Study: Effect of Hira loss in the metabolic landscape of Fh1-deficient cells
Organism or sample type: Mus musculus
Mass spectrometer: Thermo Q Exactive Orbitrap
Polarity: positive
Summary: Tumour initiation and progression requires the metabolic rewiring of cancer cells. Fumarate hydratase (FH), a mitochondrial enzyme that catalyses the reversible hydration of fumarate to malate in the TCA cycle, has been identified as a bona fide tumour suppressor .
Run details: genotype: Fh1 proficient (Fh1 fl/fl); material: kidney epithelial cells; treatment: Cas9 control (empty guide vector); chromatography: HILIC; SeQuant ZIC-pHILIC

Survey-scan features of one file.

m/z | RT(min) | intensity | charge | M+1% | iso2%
212.117 | 0.08 | 2.9e5 | - | - | -
210.197 | 0.36 | 2.3e5 | - | - | -
79.021 | 0.38 | 2.3e6 | - | - | -
90.091 | 0.38 | 2.1e6 | - | - | -
212.117 | 0.40 | 2.3e5 | - | - | -
98.983 | 0.42 | 3.1e5 | - | - | -
79.021 | 0.52 | 1.7e6 | - | - | -
656.251 | 0.54 | 8.8e5 | - | - | -
98.984 | 0.58 | 3.9e5 | - | - | -
212.117 | 0.58 | 2.6e5 | - | - | -
98.983 | 0.67 | 2.3e5 | - | - | -
79.021 | 0.73 | 1.7e6 | - | - | -
79.021 | 0.79 | 2.3e6 | - | - | -
90.091 | 0.81 | 1.9e6 | - | - | -
657.254 | 0.89 | 2.3e5 | - | - | -
405.199 | 0.93 | 4.8e5 | - | - | -
461.138 | 0.93 | 3.2e5 | - | - | -
447.159 | 0.95 | 2.5e5 | - | - | -
79.021 | 0.99 | 1.9e6 | - | - | -
212.078 | 1.01 | 2.4e5 | - | - | -
235.080 | 1.03 | 4.8e5 | - | - | -
98.984 | 1.03 | 3.6e5 | - | - | -
315.158 | 1.05 | 1.1e6 | - | - | -
291.101 | 1.05 | 4.0e5 | - | - | -
339.621 | 1.05 | 2.3e5 | - | - | -
90.091 | 1.09 | 1.9e6 | - | - | -
423.182 | 1.11 | 2.5e6 | 1 | 19 | -
446.167 | 1.13 | 5.6e5 | - | - | -
275.103 | 1.13 | 2.7e5 | - | - | -
74.097 | 1.18 | 2.3e6 | - | - | -
414.259 | 1.18 | 4.2e5 | - | - | -
212.112 | 1.18 | 2.8e5 | - | - | -
486.280 | 1.18 | 2.7e5 | - | - | -
212.106 | 1.20 | 1.1e6 | - | - | -
212.081 | 1.20 | 4.4e5 | - | - | -
311.257 | 1.22 | 7.2e5 | - | - | -
337.273 | 1.22 | 6.1e5 | - | - | -
363.289 | 1.22 | 4.3e5 | - | - | -
506.205 | 1.22 | 4.2e5 | - | - | -
422.184 | 1.22 | 3.9e5 | - | - | -
361.273 | 1.22 | 3.1e5 | - | - | -
339.289 | 1.24 | 2.8e6 | 1 | 20 | -
838.557 | 1.24 | 1.9e6 | 1 | 53 | -
814.557 | 1.24 | 1.1e6 | 1 | 49 | -
816.573 | 1.24 | 9.6e5 | - | - | -
812.542 | 1.24 | 9.2e5 | 1 | 52 | -
836.544 | 1.24 | 8.7e5 | 1 | 51 | -
791.565 | 1.24 | 8.2e5 | - | - | -
385.273 | 1.24 | 7.8e5 | - | - | -
627.534 | 1.24 | 6.8e5 | 1 | 40 | -
577.518 | 1.24 | 6.5e5 | - | - | -
810.524 | 1.24 | 5.0e5 | - | - | -
884.541 | 1.24 | 3.8e5 | - | - | -
396.168 | 1.24 | 3.8e5 | - | - | -
842.587 | 1.24 | 3.5e5 | - | - | -
762.528 | 1.26 | 1.7e6 | 1 | 42 | 55
788.544 | 1.26 | 1.6e6 | 1 | 44 | -
680.480 | 1.26 | 7.8e5 | 1 | 40 | -
854.570 | 1.26 | 7.5e5 | 1 | 53 | -
760.512 | 1.26 | 7.1e5 | 1 | 53 | -
87.509 | 1.26 | 6.5e5 | - | - | -
662.571 | 1.26 | 6.0e5 | - | - | -
878.572 | 1.26 | 5.9e5 | - | - | -
84.619 | 1.26 | 5.5e5 | - | - | -
81.169 | 1.26 | 5.1e5 | - | - | -
536.504 | 1.26 | 5.1e5 | - | - | -
638.571 | 1.26 | 4.3e5 | - | - | -
663.453 | 1.26 | 3.9e5 | - | - | -
538.519 | 1.26 | 3.6e5 | - | - | -
883.605 | 1.26 | 3.4e5 | - | - | -
618.400 | 1.26 | 2.8e5 | - | - | -
548.346 | 1.26 | 2.3e5 | - | - | -
774.542 | 1.28 | 1.8e6 | 1 | 65 | -
674.461 | 1.28 | 1.4e6 | 1 | 59 | -
722.511 | 1.28 | 1.3e6 | 1 | 55 | -
778.573 | 1.28 | 1.2e6 | 1 | 57 | -
880.588 | 1.28 | 1.2e6 | 1 | 46 | -
391.263 | 1.28 | 1.1e6 | - | - | -
81.504 | 1.28 | 9.8e5 | - | - | -
464.373 | 1.28 | 9.0e5 | - | - | -
856.583 | 1.28 | 8.6e5 | 1 | 59 | -
858.599 | 1.28 | 6.4e5 | - | - | -
504.320 | 1.28 | 5.9e5 | - | - | -
852.558 | 1.28 | 5.3e5 | - | - | -
806.603 | 1.28 | 5.2e5 | - | - | -
786.007 | 1.28 | 5.1e5 | - | - | -
89.617 | 1.28 | 4.6e5 | - | - | -
71.086 | 1.28 | 4.1e5 | - | - | -
449.337 | 1.28 | 4.0e5 | - | - | -
496.421 | 1.28 | 3.8e5 | - | - | -
488.325 | 1.28 | 3.5e5 | - | - | -
766.536 | 1.30 | 2.5e6 | 1 | 47 | -
776.555 | 1.30 | 1.9e6 | 1 | 47 | -
494.347 | 1.30 | 1.3e6 | - | - | -
167.034 | 1.30 | 1.2e6 | - | - | -
740.521 | 1.30 | 1.1e6 | - | - | -
786.523 | 1.30 | 9.4e5 | 1 | 46 | -
121.028 | 1.30 | 9.4e5 | - | - | -
700.571 | 1.30 | 9.3e5 | - | - | -
697.452 | 1.30 | 9.0e5 | 2 | 56 | -
824.614 | 1.30 | 7.7e5 | 1 | 69 | -
675.439 | 1.30 | 7.6e5 | 2 | 99 | -
113.132 | 1.30 | 7.5e5 | - | - | -
631.413 | 1.30 | 6.7e5 | - | - | -
413.266 | 1.30 | 6.5e5 | - | - | -
763.492 | 1.30 | 5.1e5 | - | - | -
738.506 | 1.30 | 4.8e5 | - | - | -
478.352 | 1.30 | 4.5e5 | - | - | -
89.953 | 1.30 | 4.2e5 | - | - | -
700.526 | 1.30 | 3.9e5 | - | - | -
614.483 | 1.30 | 3.7e5 | - | - | -
804.588 | 1.30 | 3.7e5 | - | - | -
389.254 | 1.30 | 3.4e5 | - | - | -
840.607 | 1.30 | 2.4e5 | - | - | -
770.567 | 1.32 | 2.2e6 | 1 | 59 | -
804.554 | 1.32 | 2.1e6 | 1 | 51 | -
740.558 | 1.32 | 1.9e6 | 1 | 54 | -
97.820 | 1.32 | 1.5e6 | - | - | -
87.397 | 1.32 | 1.2e6 | - | - | -
780.589 | 1.32 | 1.1e6 | 1 | 57 | -
719.967 | 1.32 | 9.4e5 | - | - | -
830.570 | 1.32 | 8.9e5 | - | - | -
862.629 | 1.32 | 7.7e5 | 1 | 66 | -
71.085 | 1.32 | 7.5e5 | - | - | -
736.573 | 1.32 | 7.4e5 | - | - | -
741.479 | 1.32 | 7.2e5 | 2 | 108 | -
71.084 | 1.32 | 6.7e5 | - | - | -
261.148 | 1.32 | 6.5e5 | - | - | -
719.466 | 1.32 | 6.5e5 | - | - | -
425.362 | 1.32 | 6.0e5 | - | - | -
653.426 | 1.32 | 5.5e5 | - | - | -
84.060 | 1.32 | 5.3e5 | - | - | -
752.520 | 1.32 | 4.9e5 | - | - | -
84.731 | 1.32 | 4.8e5 | - | - | -
432.368 | 1.32 | 2.3e5 | - | - | -
702.507 | 1.34 | 2.7e6 | 1 | 44 | -
797.622 | 1.34 | 2.5e6 | - | - | -
790.569 | 1.34 | 2.3e6 | - | - | -
768.552 | 1.34 | 2.2e6 | 1 | 50 | -
84.396 | 1.34 | 2.1e6 | - | - | -
81.505 | 1.34 | 2.0e6 | - | - | -
716.522 | 1.34 | 1.9e6 | 1 | 48 | -
798.595 | 1.34 | 1.9e6 | 1 | 55 | -
726.541 | 1.34 | 1.8e6 | 1 | 43 | -
764.557 | 1.34 | 1.7e6 | 1 | 47 | -
725.531 | 1.34 | 1.7e6 | - | - | -
778.537 | 1.34 | 1.7e6 | 1 | 41 | -
775.602 | 1.34 | 1.6e6 | 1 | 31 | -
546.400 | 1.34 | 1.6e6 | 1 | 31 | -
84.283 | 1.34 | 1.5e6 | - | - | -
81.170 | 1.34 | 1.4e6 | - | - | -
590.426 | 1.34 | 1.3e6 | - | - | -
742.537 | 1.34 | 1.2e6 | - | - | -
676.490 | 1.34 | 1.1e6 | 1 | 33 | -
189.640 | 1.34 | 1.1e6 | - | - | -
87.175 | 1.34 | 1.1e6 | - | - | -
816.588 | 1.34 | 1.1e6 | 1 | 80 | -
774.632 | 1.34 | 1.0e6 | - | - | -
89.842 | 1.34 | 9.7e5 | - | - | -
190.144 | 1.34 | 9.4e5 | - | - | -
692.521 | 1.34 | 9.4e5 | 1 | 47 | -
482.405 | 1.34 | 9.2e5 | - | - | -
738.542 | 1.34 | 9.2e5 | - | - | -
714.542 | 1.34 | 9.0e5 | 1 | 47 | -
860.615 | 1.34 | 8.4e5 | 1 | 75 | -
822.598 | 1.34 | 8.4e5 | 1 | 42 | -
634.451 | 1.34 | 7.6e5 | - | - | -
86.951 | 1.34 | 6.7e5 | - | - | -
90.066 | 1.34 | 6.6e5 | - | - | -
728.556 | 1.34 | 6.2e5 | 1 | 46 | -
438.378 | 1.34 | 5.5e5 | - | - | -
793.556 | 1.34 | 5.2e5 | - | - | -
189.891 | 1.34 | 5.1e5 | - | - | -
460.293 | 1.34 | 5.0e5 | - | - | -
691.512 | 1.34 | 5.0e5 | - | - | -
88.288 | 1.34 | 4.8e5 | - | - | -
82.955 | 1.34 | 4.8e5 | - | - | -
183.387 | 1.34 | 4.6e5 | - | - | -
196.899 | 1.34 | 4.6e5 | - | - | -
92.732 | 1.34 | 4.3e5 | - | - | -
570.458 | 1.34 | 4.1e5 | - | - | -
98.070 | 1.34 | 3.5e5 | - | - | -
85.842 | 1.34 | 3.4e5 | - | - | -
87.062 | 1.34 | 3.2e5 | - | - | -
85.398 | 1.34 | 3.2e5 | - | - | -
88.064 | 1.34 | 3.1e5 | - | - | -
807.608 | 1.34 | 2.8e5 | - | - | -
631.914 | 1.34 | 2.2e5 | - | - | -
502.374 | 1.36 | 2.2e6 | 1 | 29 | -
815.633 | 1.36 | 1.8e6 | - | - | -
419.373 | 1.36 | 1.5e6 | - | - | -
399.250 | 1.36 | 1.4e6 | - | - | -
672.408 | 1.36 | 1.4e6 | - | - | -
196.648 | 1.36 | 9.2e5 | - | - | -
688.527 | 1.36 | 7.3e5 | 1 | 36 | -
694.923 | 1.36 | 7.0e5 | - | - | -
468.389 | 1.36 | 6.7e5 | - | - | -
820.582 | 1.36 | 6.6e5 | - | - | -
400.232 | 1.36 | 5.9e5 | - | - | -
678.476 | 1.36 | 5.7e5 | - | - | -
741.526 | 1.36 | 5.7e5 | - | - | -
184.073 | 1.38 | 2.0e6 | - | - | -
359.164 | 1.38 | 1.7e6 | - | - | -
800.615 | 1.38 | 1.7e6 | 1 | 46 | -
796.582 | 1.38 | 1.4e6 | 1 | 57 | -
81.392 | 1.38 | 1.2e6 | - | - | -
184.067 | 1.38 | 5.9e5 | - | - | -
443.272 | 1.38 | 5.1e5 | - | - | -
368.316 | 1.38 | 5.0e5 | - | - | -
82.951 | 1.38 | 3.6e5 | - | - | -
149.017 | 1.38 | 2.8e5 | - | - | -
808.622 | 1.38 | 2.8e5 | - | - | -
458.347 | 1.40 | 2.7e6 | 1 | 29 | -
675.542 | 1.40 | 2.3e6 | 1 | 47 | -
692.557 | 1.40 | 2.3e6 | 1 | 40 | -
691.545 | 1.40 | 2.2e6 | - | - | -
414.321 | 1.40 | 2.1e6 | 1 | 32 | -
838.629 | 1.40 | 2.0e6 | 1 | 62 | -
87.510 | 1.40 | 2.0e6 | - | - | -
84.620 | 1.40 | 1.9e6 | - | - | -
743.577 | 1.40 | 1.8e6 | - | - | -
606.369 | 1.40 | 1.5e6 | 2 | 47 | -
417.357 | 1.40 | 1.3e6 | - | - | -
754.572 | 1.40 | 1.3e6 | 1 | 48 | -
84.507 | 1.40 | 9.8e5 | - | - | -
183.136 | 1.40 | 9.4e5 | - | - | -
78.279 | 1.40 | 8.8e5 | - | - | -
664.527 | 1.40 | 8.5e5 | - | - | -
79.840 | 1.40 | 7.9e5 | - | - | -
370.295 | 1.40 | 7.8e5 | - | - | -
824.649 | 1.40 | 7.8e5 | 1 | 48 | -
743.541 | 1.40 | 7.1e5 | - | - | -
78.174 | 1.40 | 7.0e5 | - | - | -
82.955 | 1.40 | 6.0e5 | - | - | -
86.951 | 1.40 | 5.9e5 | - | - | -
756.588 | 1.40 | 5.8e5 | - | - | -
82.731 | 1.40 | 5.8e5 | - | - | -
190.395 | 1.40 | 4.8e5 | - | - | -
439.339 | 1.40 | 4.4e5 | - | - | -
784.616 | 1.40 | 3.9e5 | - | - | -
380.337 | 1.42 | 2.0e6 | 1 | 27 | -
798.633 | 1.42 | 1.5e6 | 1 | 43 | -
689.558 | 1.42 | 1.3e6 | - | - | -
584.356 | 1.42 | 1.3e6 | 2 | 58 | -
267.122 | 1.42 | 1.1e6 | - | - | -
363.310 | 1.42 | 1.0e6 | - | - | -
422.383 | 1.42 | 7.9e5 | - | - | -
690.507 | 1.42 | 7.8e5 | - | - | -
758.640 | 1.42 | 7.3e5 | - | - | -
672.910 | 1.42 | 6.9e5 | - | - | -
343.169 | 1.42 | 6.8e5 | - | - | -
780.457 | 1.42 | 4.9e5 | - | - | -
842.625 | 1.42 | 4.9e5 | - | - | -
526.431 | 1.42 | 4.9e5 | - | - | -
518.259 | 1.42 | 4.6e5 | - | - | -
78.503 | 1.42 | 4.5e5 | - | - | -
650.439 | 1.42 | 4.3e5 | - | - | -
79.952 | 1.42 | 2.5e5 | - | - | -
442.316 | 1.44 | 2.0e6 | 1 | 32 | -
408.171 | 1.44 | 1.9e6 | - | - | -
650.396 | 1.44 | 1.4e6 | 2 | 55 | -
628.382 | 1.44 | 1.4e6 | 2 | 62 | -
243.183 | 1.44 | 1.2e6 | - | - | -
272.185 | 1.44 | 1.0e6 | - | - | -
694.421 | 1.44 | 7.8e5 | - | - | -
288.253 | 1.44 | 7.1e5 | - | - | -
550.386 | 1.44 | 6.3e5 | - | - | -
377.233 | 1.44 | 5.8e5 | - | - | -
413.323 | 1.44 | 5.7e5 | - | - | -
421.259 | 1.44 | 5.4e5 | - | - | -
462.415 | 1.44 | 5.2e5 | - | - | -
424.363 | 1.44 | 5.0e5 | - | - | -
344.315 | 1.44 | 4.9e5 | - | - | -
231.159 | 1.44 | 4.2e5 | - | - | -
84.731 | 1.44 | 4.1e5 | - | - | -
811.666 | 1.44 | 4.0e5 | - | - | -
729.590 | 1.44 | 4.0e5 | - | - | -
352.306 | 1.44 | 3.9e5 | - | - | -
868.640 | 1.44 | 3.8e5 | - | - | -
286.201 | 1.44 | 3.5e5 | - | - | -
336.311 | 1.44 | 2.9e5 | - | - | -
431.094 | 1.45 | 2.4e6 | 1 | 29 | -
362.165 | 1.45 | 1.7e6 | - | - | -
692.405 | 1.45 | 1.5e6 | 1 | 33 | -
285.133 | 1.45 | 1.4e6 | - | - | -
255.159 | 1.45 | 1.2e6 | - | - | -
406.352 | 1.45 | 1.2e6 | - | - | -
562.343 | 1.45 | 1.2e6 | 2 | 58 | -
392.175 | 1.45 | 1.0e6 | - | - | -
540.330 | 1.45 | 9.7e5 | - | - | -
736.431 | 1.45 | 8.4e5 | - | - | -
98.984 | 1.45 | 8.2e5 | - | - | -
466.328 | 1.45 | 8.2e5 | - | - | -
496.304 | 1.45 | 8.1e5 | - | - | -
518.317 | 1.45 | 7.8e5 | - | - | -
564.359 | 1.45 | 7.5e5 | - | - | -
394.352 | 1.45 | 7.5e5 | - | - | -
440.281 | 1.45 | 6.6e5 | - | - | -
401.247 | 1.45 | 6.4e5 | - | - | -
608.386 | 1.45 | 6.2e5 | - | - | -
376.191 | 1.45 | 5.9e5 | - | - | -
324.217 | 1.45 | 5.5e5 | - | - | -
474.291 | 1.45 | 5.3e5 | - | - | -
125.000 | 1.45 | 5.1e5 | - | - | -
570.354 | 1.45 | 5.0e5 | - | - | -
300.217 | 1.45 | 4.7e5 | - | - | -
350.326 | 1.45 | 4.4e5 | - | - | -
205.086 | 1.45 | 4.1e5 | - | - | -
87.623 | 1.45 | 4.1e5 | - | - | -
550.350 | 1.45 | 3.7e5 | - | - | -
329.153 | 1.47 | 1.4e6 | - | - | -
239.128 | 1.47 | 1.3e6 | - | - | -
155.047 | 1.47 | 1.1e6 | - | - | -
358.222 | 1.47 | 8.7e5 | - | - | -
228.196 | 1.47 | 6.8e5 | - | - | -
235.154 | 1.47 | 6.5e5 | - | - | -
209.153 | 1.47 | 5.5e5 | - | - | -
140.011 | 1.47 | 5.3e5 | - | - | -
249.185 | 1.47 | 4.8e5 | - | - | -
546.355 | 1.47 | 4.6e5 | - | - | -
205.143 | 1.47 | 3.1e5 | - | - | -
560.327 | 1.49 | 2.3e6 | 1 | 33 | -
604.353 | 1.49 | 2.2e6 | 1 | 29 | -
648.379 | 1.49 | 1.8e6 | 1 | 41 | -
163.075 | 1.49 | 1.6e6 | - | - | -
332.155 | 1.49 | 1.4e6 | - | - | -
302.144 | 1.49 | 1.2e6 | - | - | -
476.306 | 1.49 | 1.0e6 | - | - | -
224.185 | 1.49 | 9.3e5 | - | - | -
251.185 | 1.49 | 8.9e5 | - | - | -
520.333 | 1.49 | 8.4e5 | - | - | -
346.170 | 1.49 | 6.8e5 | - | - | -
544.339 | 1.49 | 5.9e5 | - | - | -
252.997 | 1.49 | 3.9e5 | - | - | -
284.185 | 1.49 | 3.2e5 | - | - | -
516.301 | 1.51 | 2.3e6 | 1 | 24 | -
288.128 | 1.51 | 2.3e6 | - | - | -
192.138 | 1.51 | 2.0e6 | - | - | -
163.133 | 1.51 | 1.7e6 | - | - | -
508.376 | 1.51 | 1.1e6 | - | - | -
480.344 | 1.51 | 7.4e5 | - | - | -
399.357 | 1.51 | 6.8e5 | - | - | -
158.154 | 1.51 | 6.7e5 | - | - | -
272.133 | 1.51 | 6.0e5 | - | - | -
400.341 | 1.51 | 5.4e5 | - | - | -
438.297 | 1.51 | 5.0e5 | - | - | -
332.185 | 1.51 | 3.1e5 | - | - | -
494.324 | 1.53 | 2.1e6 | 1 | 32 | -
371.326 | 1.53 | 2.1e6 | - | - | -
244.190 | 1.53 | 2.0e6 | - | - | -
472.275 | 1.53 | 1.8e6 | - | - | -
482.360 | 1.53 | 1.7e6 | - | - | -
226.180 | 1.53 | 1.4e6 | - | - | -
432.280 | 1.53 | 1.3e6 | - | - | -
365.206 | 1.53 | 8.5e5 | - | - | -
171.102 | 1.53 | 7.7e5 | - | - | -
316.160 | 1.53 | 3.6e5 | - | - | -
193.143 | 1.55 | 2.8e6 | - | - | -
348.310 | 1.55 | 2.5e6 | 1 | 19 | -
388.253 | 1.55 | 2.3e6 | - | - | -
362.326 | 1.55 | 2.0e6 | 1 | 26 | -
179.128 | 1.55 | 1.7e6 | - | - | -
245.186 | 1.55 | 1.7e6 | - | - | -
384.222 | 1.55 | 1.1e6 | - | - | -
468.308 | 1.55 | 9.9e5 | - | - | -
153.091 | 1.55 | 9.5e5 | - | - | -
258.279 | 1.55 | 7.2e5 | - | - | -
183.101 | 1.55 | 6.9e5 | - | - | -
272.258 | 1.55 | 6.6e5 | - | - | -
145.133 | 1.55 | 5.8e5 | - | - | -
325.158 | 1.55 | 3.4e5 | - | - | -
422.184 | 1.57 | 2.6e6 | - | - | -
228.123 | 1.57 | 2.1e6 | - | - | -
165.113 | 1.57 | 1.8e6 | - | - | -
394.188 | 1.57 | 9.2e5 | - | - | -
288.144 | 1.57 | 7.5e5 | - | - | -
262.143 | 1.57 | 5.8e5 | - | - | -
167.107 | 1.57 | 5.8e5 | - | - | -
155.107 | 1.57 | 5.8e5 | - | - | -
180.102 | 1.57 | 5.1e5 | - | - | -
146.117 | 1.57 | 5.1e5 | - | - | -
217.107 | 1.57 | 5.1e5 | - | - | -
230.139 | 1.57 | 4.1e5 | - | - | -
224.128 | 1.57 | 4.0e5 | - | - | -
199.112 | 1.57 | 3.9e5 | - | - | -
193.133 | 1.57 | 3.8e5 | - | - | -
117.070 | 1.57 | 3.7e5 | - | - | -
822.597 | 1.57 | 2.3e5 | - | - | -
792.551 | 1.57 | 2.3e5 | - | - | -
79.021 | 1.59 | 2.7e6 | - | - | -
505.221 | 1.59 | 2.5e6 | - | - | -
88.076 | 1.59 | 2.0e6 | - | - | -
315.174 | 1.59 | 1.9e6 | 1 | 31 | 14
184.090 | 1.59 | 1.6e6 | - | - | -
380.173 | 1.59 | 1.3e6 | - | - | -
311.179 | 1.59 | 1.3e6 | - | - | -
188.128 | 1.59 | 1.2e6 | - | - | -
438.178 | 1.59 | 1.2e6 | - | - | -
345.184 | 1.59 | 1.2e6 | - | - | -
225.134 | 1.59 | 9.4e5 | - | - | -
